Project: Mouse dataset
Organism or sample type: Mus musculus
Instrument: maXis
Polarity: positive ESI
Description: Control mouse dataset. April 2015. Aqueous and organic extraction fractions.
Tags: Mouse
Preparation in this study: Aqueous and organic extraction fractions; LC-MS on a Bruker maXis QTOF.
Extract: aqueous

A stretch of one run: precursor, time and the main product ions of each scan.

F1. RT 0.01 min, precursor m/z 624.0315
393.9688 3
455.9872 2
475.9926 2
477.9883 4
540.0037 12
558.0129 5
622.0283 100
624.0322 3

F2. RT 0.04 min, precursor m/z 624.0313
393.9692 3
455.9854 3
475.9920 3
477.9880 5
540.0044 13
541.0040 2
558.0145 3
622.0284 100
624.0309 2

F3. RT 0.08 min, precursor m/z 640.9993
148.0199 27
227.9734 25
270.9539 30
289.9333 28
290.8237 24
311.0244 31
313.2113 25
373.9694 32
379.3963 29
381.8230 24
412.8962 36
432.8752 25
439.6800 30
452.1573 26
461.6908 38
468.1486 24
470.1837 23
487.9029 26
497.7686 23
503.8524 26
504.7731 24
539.9946 26
575.9377 25
593.5172 28
601.9006 26
602.0269 100
602.9929 26
641.0057 30

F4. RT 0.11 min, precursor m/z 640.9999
103.9858 26
125.9868 31
184.9918 33
248.0650 41
254.9231 29
265.8966 28
276.9258 25
313.3134 25
333.1335 25
333.9373 25
339.0147 32
344.9583 29
357.8064 27
370.0157 33
373.9694 48
414.9531 37
415.9614 28
475.2247 25
477.9880 25
485.8345 27
488.7473 29
518.0020 58
534.9502 28
539.9940 31
582.0198 27
600.9780 28
602.0198 100
604.0224 27

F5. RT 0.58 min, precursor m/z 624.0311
393.9679 3
413.9763 2
415.9720 2
455.9852 3
475.9944 3
477.9874 5
540.0059 13
541.0073 2
558.0133 4
622.0282 100
624.0306 3

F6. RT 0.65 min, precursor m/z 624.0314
393.9698 2
415.9728 2
455.9847 3
475.9935 3
477.9869 6
540.0054 12
558.0160 4
622.0283 100
624.0328 2

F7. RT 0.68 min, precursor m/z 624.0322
393.9682 3
415.9726 2
455.9881 3
475.9919 3
477.9878 5
540.0046 11
558.0147 4
622.0285 100
624.0306 2

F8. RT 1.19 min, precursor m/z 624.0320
393.9690 3
415.9717 2
455.9858 2
475.9915 3
477.9884 4
540.0040 11
558.0165 4
622.0278 100
624.0307 2

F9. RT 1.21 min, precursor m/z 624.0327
393.9687 3
455.9850 3
475.9925 2
477.9883 5
540.0043 12
558.0148 5
622.0276 100
624.0312 2

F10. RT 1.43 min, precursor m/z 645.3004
163.0567 70
171.1159 83
191.1185 74
195.1149 72
213.0798 68
242.0891 78
256.0044 69
282.1596 72
311.1153 77
311.1645 69
321.1219 72
331.1600 77
366.0942 93
373.8844 77
386.7971 73
415.8857 78
417.9256 98
442.1932 100
443.5444 74
449.1446 80
450.1490 79
450.1827 77
454.2267 73
459.5632 69
481.1386 70
483.3544 80
601.9902 72
628.2815 72

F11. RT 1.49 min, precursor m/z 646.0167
127.0814 8
146.0649 9
165.0986 8
184.0374 8
186.1167 7
200.1453 13
212.9811 10
216.1015 8
243.1120 8
280.1407 13
326.1737 10
348.0814 8
364.7512 10
379.6674 9
433.1898 8
447.1854 8
454.9543 9
462.3662 11
469.1826 8
489.7021 9
518.7744 8
542.7618 8
553.2021 8
562.7642 8
628.1558 8
629.3635 8
639.2984 10
644.0110 100

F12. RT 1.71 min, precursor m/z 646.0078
155.0777 11
158.0961 11
183.0800 11
240.1021 11
272.1571 12
286.0002 12
299.1463 11
299.9868 12
327.0944 10
335.1120 11
349.2629 13
351.3974 15
372.6925 10
394.1628 10
394.4512 12
419.9091 12
425.4041 11
428.9456 12
457.9943 12
458.6632 12
462.7513 11
466.1310 11
481.2562 14
493.4525 11
626.9191 11
636.8171 13
643.8296 13
644.0061 100

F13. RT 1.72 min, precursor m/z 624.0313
393.9689 2
415.9711 2
455.9865 2
475.9928 2
477.9880 5
540.0046 11
558.0142 5
622.0286 100
624.0305 2

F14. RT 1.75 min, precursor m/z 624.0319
393.9682 3
455.9857 2
475.9924 2
477.9868 6
540.0047 12
558.0157 5
622.0280 100
624.0303 2

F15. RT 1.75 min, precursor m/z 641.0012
121.0237 34
130.0601 38
152.0567 35
201.1461 37
226.1169 50
244.9245 39
265.0435 42
322.9897 43
363.2552 36
398.8232 38
443.1040 43
455.9863 40
474.3395 47
478.9626 36
481.3350 36
487.9903 43
510.8630 36
511.6550 36
549.7856 37
562.0040 43
569.9586 37
575.0108 35
595.8024 39
602.0208 100
603.1163 43
617.9918 42
622.0008 36
638.2568 39

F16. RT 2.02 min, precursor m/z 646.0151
116.0726 11
129.1016 11
136.0608 11
152.0566 11
169.0953 13
196.0669 11
287.9559 11
291.0305 13
343.0131 16
344.1862 12
346.1015 11
371.1112 12
377.8857 11
383.3643 13
415.4313 10
434.9352 12
440.2057 16
446.0247 13
465.8478 10
468.4330 13
517.0126 10
529.0192 14
545.7846 12
593.8513 11
598.1025 11
603.0090 11
624.7886 11
644.0100 100

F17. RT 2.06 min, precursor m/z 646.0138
163.0567 11
199.1069 11
200.1370 11
213.0799 10
227.1147 12
228.1326 10
243.1121 10
297.1843 10
298.0942 11
305.0513 12
330.0203 10
344.0313 13
345.1396 10
366.9021 10
384.0193 11
405.9899 12
413.1670 11
414.0777 10
417.2710 11
441.1834 10
470.5331 10
489.5658 12
500.1912 11
510.7778 10
523.3494 10
530.1918 12
542.5999 10
644.0115 100

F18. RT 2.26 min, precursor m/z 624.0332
393.9684 3
455.9853 2
475.9925 3
477.9893 4
540.0046 13
558.0146 5
622.0283 100

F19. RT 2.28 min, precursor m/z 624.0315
393.9690 3
455.9861 2
475.9911 3
477.9881 4
540.0058 11
558.0142 4
622.0283 100
624.0338 3

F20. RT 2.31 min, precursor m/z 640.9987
139.0931 27
175.1171 25
211.1177 26
217.0726 26
244.0999 30
289.1628 24
301.1049 26
308.1527 25
309.9966 45
310.1122 24
310.9434 25
376.1623 29
398.8393 26
448.3647 26
456.0885 25
501.3491 31
510.0089 27
517.2390 28
518.9831 26
547.9954 25
554.7809 25
579.1992 27
582.0208 53
584.1575 27
602.0168 100
603.0067 39
622.0209 28
639.2634 29

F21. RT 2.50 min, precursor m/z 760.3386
129.1010 27
140.0728 28
183.1462 28
185.0913 76
189.0862 23
196.0607 35
212.1318 21
213.0843 100
213.1205 23
230.1484 25
249.1066 60
326.1702 30
377.1985 29
439.1529 24
454.2245 31
459.1858 21
475.1584 35
478.2428 25
590.2225 20
607.3157 22
622.0172 25
663.8237 22
677.9512 22
721.9467 21
751.3353 25
752.3068 24
758.3943 26
760.3338 43

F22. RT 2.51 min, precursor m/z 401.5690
110.0714 23
113.9602 16
115.9612 87
116.9680 26
117.9603 57
119.9565 15
120.0826 17
126.0562 16
129.0629 14
129.1014 100
130.0852 24
133.9696 33
141.1028 14
159.9699 14
189.0838 20
220.1034 13
241.0857 15
247.9341 28
254.9296 19
258.1456 25
274.9333 18
288.9358 14
311.9426 15
331.9580 14
353.9542 19
373.9618 22
375.9555 14
395.9716 17

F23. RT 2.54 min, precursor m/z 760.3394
129.1011 66
183.1497 34
185.0907 86
196.0585 19
211.1428 18
213.0855 77
230.1478 46
231.0974 22
243.1109 31
249.1063 29
259.0887 18
308.1559 34
326.1696 100
327.1738 19
359.1833 22
374.1175 24
378.1992 18
454.2297 57
478.2451 32
553.1920 20
558.1916 18
570.2167 18
589.2761 19
607.2888 18
737.3206 18
751.3182 19
751.8188 36
760.3352 100

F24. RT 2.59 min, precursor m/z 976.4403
136.0644 10
151.0889 10
228.0996 10
255.1505 10
290.1520 10
328.1935 10
343.2102 43
427.3607 9
458.2427 12
459.2303 14
484.0551 10
486.1504 11
532.2042 9
545.0087 9
546.4081 10
566.3111 10
569.7500 9
581.1793 10
622.0264 12
652.5505 10
681.1336 9
706.2880 13
716.0908 9
726.1381 10
757.4666 9
782.0036 10
859.3844 10
976.4423 100

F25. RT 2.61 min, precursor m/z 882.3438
199.1051 12
214.0878 13
227.0990 26
235.1036 29
270.1038 14
284.1243 12
292.1216 15
358.1640 13
371.1441 14
399.1434 13
407.1557 36
458.1849 25
476.1993 100
477.1996 37
486.1768 17
504.1996 14
535.7145 12
537.1959 13
543.2034 16
587.2692 12
593.1970 14
633.2283 45
634.2523 21
648.2361 14
675.8718 13
777.2955 16
785.3018 13
882.3438 82

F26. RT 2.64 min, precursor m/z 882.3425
199.1061 14
200.1108 8
207.1126 33
227.1022 29
235.1069 10
270.1196 8
284.1225 19
297.1123 7
320.1252 10
371.1543 24
407.1560 15
409.3813 7
458.1900 23
476.1954 100
477.2068 28
478.2034 7
486.1855 7
504.2026 9
543.2015 17
544.1965 7
630.2368 7
633.2473 18
648.2349 22
690.2664 22
759.2946 14
777.2928 15
778.2999 13
882.3431 84

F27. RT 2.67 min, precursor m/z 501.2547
102.0526 21
114.0947 33
127.0862 21
129.1006 22
136.0724 26
140.0820 22
155.0774 43
159.1122 100
160.1153 18
169.1405 20
187.1048 43
201.1220 20
212.1356 18
215.1357 24
230.1131 24
244.1667 21
251.1039 25
255.1045 22
255.1452 24
267.1050 19
268.1412 26
293.1653 18
318.1793 18
343.1670 18
345.1687 21
404.2152 23
439.2471 17
490.2342 18

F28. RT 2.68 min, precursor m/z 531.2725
129.0994 41
136.0755 17
141.1026 26
155.0774 25
169.0982 16
171.1115 19
183.1153 34
201.1211 15
215.1370 17
229.1178 17
229.1512 100
231.1108 19
237.1293 18
241.0992 18
241.1328 22
246.1064 15
251.1493 18
256.1331 28
259.0920 18
267.1083 19
268.1316 16
269.1725 15
275.1783 20
320.0849 15
327.1513 21
368.1960 24
380.1096 20
483.2025 22

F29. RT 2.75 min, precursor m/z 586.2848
110.0718 100
129.1024 45
136.0615 27
147.1108 23
155.0904 36
167.0788 22
186.0816 20
200.1314 24
209.0860 22
221.1033 31
227.0957 22
258.1042 21
266.1212 27
267.1216 22
288.1046 19
297.1878 22
298.1630 19
314.0932 29
333.1770 18
350.2144 19
385.2255 19
428.2005 23
494.1917 19
541.9141 18
558.0106 46
559.0222 29
584.2858 22
586.2903 33

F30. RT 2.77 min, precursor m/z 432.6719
110.0707 28
127.0375 32
129.1005 47
136.0618 31
141.1024 29
147.1086 31
155.0843 35
169.0974 37
169.1346 27
171.1093 33
175.1174 43
195.0760 28
209.1098 27
227.1055 29
242.0861 28
256.1440 28
268.1106 59
275.1500 27
290.1064 27
297.1578 26
306.1263 33
313.1173 28
360.1339 28
367.1378 30
388.1577 30
397.1555 84
397.6548 41
432.6703 100

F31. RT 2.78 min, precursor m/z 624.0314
393.9698 3
455.9844 2
475.9914 3
477.9882 5
540.0049 12
558.0135 3
622.0282 100
624.0330 2

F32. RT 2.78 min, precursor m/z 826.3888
169.0957 21
187.1060 25
240.1325 39
241.0824 16
241.1347 10
242.0768 11
258.1427 24
259.0925 24
283.1769 20
302.1350 7
311.1713 10
312.1153 15
330.1285 100
331.1309 10
351.1680 8
356.1555 7
382.2040 8
383.1553 8
401.1636 72
402.1695 26
426.2347 47
427.2373 22
428.2226 8
497.2757 8
498.2191 13
569.2582 17
640.2879 32
824.8297 8

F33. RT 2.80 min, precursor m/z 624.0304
393.9692 3
413.9755 2
455.9866 2
475.9917 2
477.9881 6
540.0037 12
558.0143 4
622.0284 100
624.0338 3

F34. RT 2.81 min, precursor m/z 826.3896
141.1072 16
169.0966 25
187.1069 10
188.1110 7
199.0706 8
240.1328 44
241.0786 20
241.1382 8
258.1460 17
259.0921 24
311.1721 7
312.1690 8
330.1281 100
331.1264 21
337.1920 8
401.1647 79
402.1678 27
403.1594 9
426.2319 39
427.2316 9
433.1108 7
498.2119 16
531.1773 7
548.7642 8
569.2603 19
570.2578 15
640.2885 19
824.8786 9

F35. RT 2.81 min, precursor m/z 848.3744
186.0787 8
187.1009 11
212.1019 11
216.0914 9
241.1147 8
293.1086 12
310.1788 10
348.0517 9
407.1655 10
489.7373 9
493.0815 8
504.2050 8
510.2470 11
519.2577 10
570.3293 9
622.0307 11
627.8417 9
641.9578 9
715.3370 11
722.2440 10
749.3050 9
777.3378 9
778.3777 11
784.3382 10
794.3454 8
798.9965 8
800.8259 10
848.3728 100

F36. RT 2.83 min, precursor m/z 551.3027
102.0553 17
112.0408 14
129.1017 49
141.0999 50
145.0938 13
147.1160 15
169.0963 100
169.1293 16
173.0919 17
175.0696 14
187.1398 26
198.1283 14
209.0916 13
213.0894 24
226.0841 15
228.0914 13
231.1105 18
240.1342 58
241.0803 27
286.1433 15
298.1366 16
311.1668 20
342.1275 45
343.1266 14
403.3033 13
413.1673 27
426.2637 15
527.2601 17

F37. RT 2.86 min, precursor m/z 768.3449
101.0716 18
129.1000 54
141.0647 21
158.0921 29
181.0635 28
184.0725 20
185.1000 18
186.0873 20
200.1031 29
201.0845 30
202.0887 34
216.0964 100
217.0771 21
218.1156 23
241.0842 21
241.1350 18
256.1275 18
270.1039 20
288.1177 50
305.1389 83
306.1455 22
371.2283 18
398.2160 19
406.1540 18
556.3110 42
557.7286 18
566.2503 21
567.2307 19

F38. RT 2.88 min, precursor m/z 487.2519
102.0566 50
104.0524 32
110.0701 33
120.0795 49
129.1029 100
136.0782 23
146.0644 59
147.1143 36
149.0628 20
156.0769 19
158.0893 20
169.1327 18
173.1264 27
174.0591 47
175.1198 27
199.0729 28
199.1078 31
240.1340 45
251.1512 27
256.1319 19
257.1974 25
258.1808 22
275.2064 35
303.1030 24
312.1554 21
355.1894 39
383.2290 19
487.2576 21

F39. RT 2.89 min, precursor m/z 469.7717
110.0704 17
120.0756 18
127.0868 18
129.1010 61
136.0760 24
143.1169 100
157.1010 20
158.0919 19
167.1173 28
171.1121 55
173.1273 66
175.1169 38
183.1141 22
185.0965 17
193.0937 20
201.1222 42
203.0758 21
244.1302 18
245.0781 17
249.1415 29
254.1492 53
255.1532 27
272.1594 52
286.1538 24
323.1627 17
383.2047 26
400.2269 50
407.2015 18

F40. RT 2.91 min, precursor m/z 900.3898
101.0699 36
205.1168 57
213.0860 30
227.0654 31
244.0938 47
284.1274 100
315.1349 35
316.1057 28
374.1339 53
413.1666 37
444.1622 32
545.2209 51
583.7576 31
656.2491 47
657.2463 36
691.2997 37
727.2730 28
728.2947 32
820.3475 43
820.8498 40
821.3597 28
826.3454 36
832.3486 32
833.3735 31
884.3920 83
884.8809 76
885.3815 31
885.4014 42

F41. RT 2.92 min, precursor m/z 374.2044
110.0700 27
120.0772 37
129.1019 79
130.0872 22
136.0746 16
159.0741 16
169.0976 16
173.1271 100
174.1277 18
175.1198 15
183.1499 19
186.1217 17
187.1300 17
195.1122 15
197.1276 19
200.0844 16
201.1203 23
221.0985 15
229.1511 49
243.0837 30
254.9198 16
255.1395 17
270.1946 18
272.1199 17
296.1833 18
297.1579 15
313.1407 15
326.1549 16

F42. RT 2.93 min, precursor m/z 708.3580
129.1018 100
130.0509 17
141.1000 14
183.1483 40
195.1127 19
199.0688 15
203.1049 17
211.1395 16
212.1348 22
213.0844 22
217.0807 15
231.0966 18
240.1316 31
258.1066 24
259.0941 15
313.1858 43
342.1271 21
425.2094 16
428.2052 14
471.7287 23
480.2421 25
480.7392 20
481.2284 16
514.2598 19
528.7628 15
585.2966 42
585.8069 16
699.3199 16

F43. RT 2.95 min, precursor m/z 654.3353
129.0993 100
133.0643 40
141.1001 24
143.1150 45
154.0955 28
156.0733 32
184.1076 28
195.0771 26
199.1030 25
211.1449 39
214.1503 24
217.1167 27
240.1243 28
241.0923 28
243.1015 25
244.1650 29
257.1277 39
303.1286 24
310.1088 29
357.1891 42
406.2140 26
415.1880 27
441.2043 27
458.2375 24
497.2800 28
571.3087 27
577.2826 29
652.2833 49

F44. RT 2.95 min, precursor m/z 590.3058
98.0594 23
120.0831 38
129.1004 100
157.0969 20
173.0906 31
173.1255 21
177.1032 20
183.1441 27
184.0752 23
187.1080 22
187.1409 31
197.1245 22
201.0855 20
201.1199 24
205.0956 20
205.1229 21
213.0794 32
216.1404 25
230.1460 38
270.1531 20
284.1421 20
286.1156 29
313.1708 21
355.1537 26
369.1585 22
486.2379 22
531.2022 20
541.3039 23

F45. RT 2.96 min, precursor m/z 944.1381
129.1011 56
183.1458 30
187.0711 24
230.1576 22
240.1334 25
313.1852 39
416.2108 25
422.7243 23
515.2556 24
571.3149 45
571.8096 28
585.3119 34
585.8256 26
641.3433 22
677.3628 27
738.8497 25
741.4216 22
741.8946 22
796.9135 22
823.7606 29
830.9006 22
845.4020 34
847.4395 32
901.4305 27
902.7831 24
908.8002 22
912.9780 24
944.1404 100

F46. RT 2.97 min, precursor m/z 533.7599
110.0713 20
115.0856 27
120.0799 20
129.1007 20
133.0583 19
136.0746 62
141.1070 20
156.0796 24
169.0611 17
172.0885 18
173.0532 33
173.1275 100
175.1184 21
186.0870 20
186.1205 17
201.1227 45
203.1209 23
226.1223 23
229.1194 26
240.1379 18
251.0997 18
286.1450 22
331.1635 17
334.1513 20
344.1479 19
354.2052 19
389.1701 18
481.2540 17

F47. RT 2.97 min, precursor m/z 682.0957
155.0779 7
175.1171 10
183.1505 11
196.0558 9
213.0879 10
341.1927 9
380.1642 7
413.1752 8
462.1783 7
475.9755 7
495.2080 10
497.9994 10
499.2571 7
522.2665 6
524.1147 11
540.0093 9
546.1197 7
547.6090 7
548.2752 7
576.7402 8
582.2807 7
591.2065 8
592.2589 8
595.3318 8
602.0079 7
622.0271 100
623.0303 13
624.2025 7

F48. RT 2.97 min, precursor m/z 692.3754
102.0561 16
129.1006 29
141.1002 35
169.0963 96
195.0742 22
213.0848 39
240.1329 79
241.0809 39
259.0918 40
266.1502 19
311.1679 17
316.1142 24
324.1195 20
337.1853 24
342.1265 100
343.1325 18
360.1369 26
408.2236 41
413.1646 55
414.1648 14
431.1754 20
451.2689 16
471.3225 15
479.2610 26
499.3047 15
499.8171 19
548.9918 15
622.0292 15

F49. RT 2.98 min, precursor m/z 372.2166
103.0523 19
110.0702 28
112.0860 19
114.0532 21
129.1014 97
131.0859 28
132.0823 18
136.0734 19
155.0821 20
156.0751 45
158.0885 24
173.0914 31
173.1268 100
175.1197 20
186.1237 34
191.1214 20
201.0902 35
201.1196 22
204.0811 18
208.1153 18
215.1358 22
229.1519 39
242.1910 20
244.1618 29
250.0845 22
256.1256 20
297.1483 20
355.9512 28

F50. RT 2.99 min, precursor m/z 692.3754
102.0575 12
129.1001 21
141.1019 27
169.0964 91
199.0750 13
213.0858 24
231.0963 12
240.1325 100
241.0823 33
241.1344 17
259.0915 28
266.1476 14
275.2122 21
283.1768 13
311.1694 25
316.1180 26
324.1200 20
337.1861 14
342.1281 99
343.1308 16
360.1410 14
408.2215 24
413.1638 60
471.3262 22
479.2567 34
539.9957 14
583.8519 25
618.8712 14

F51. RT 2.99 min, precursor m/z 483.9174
110.0711 20
129.1016 100
136.0744 26
147.1102 31
169.0963 21
173.0557 21
175.1212 28
181.0550 24
181.0971 28
186.1201 30
187.1090 35
201.1188 21
203.0645 33
215.1021 26
224.1780 20
226.1194 21
234.1407 55
255.1434 20
266.1119 21
272.0839 26
283.1381 55
290.0963 40
333.2106 41
370.1772 25
386.2361 27
387.1905 23
396.2210 53
414.2358 35
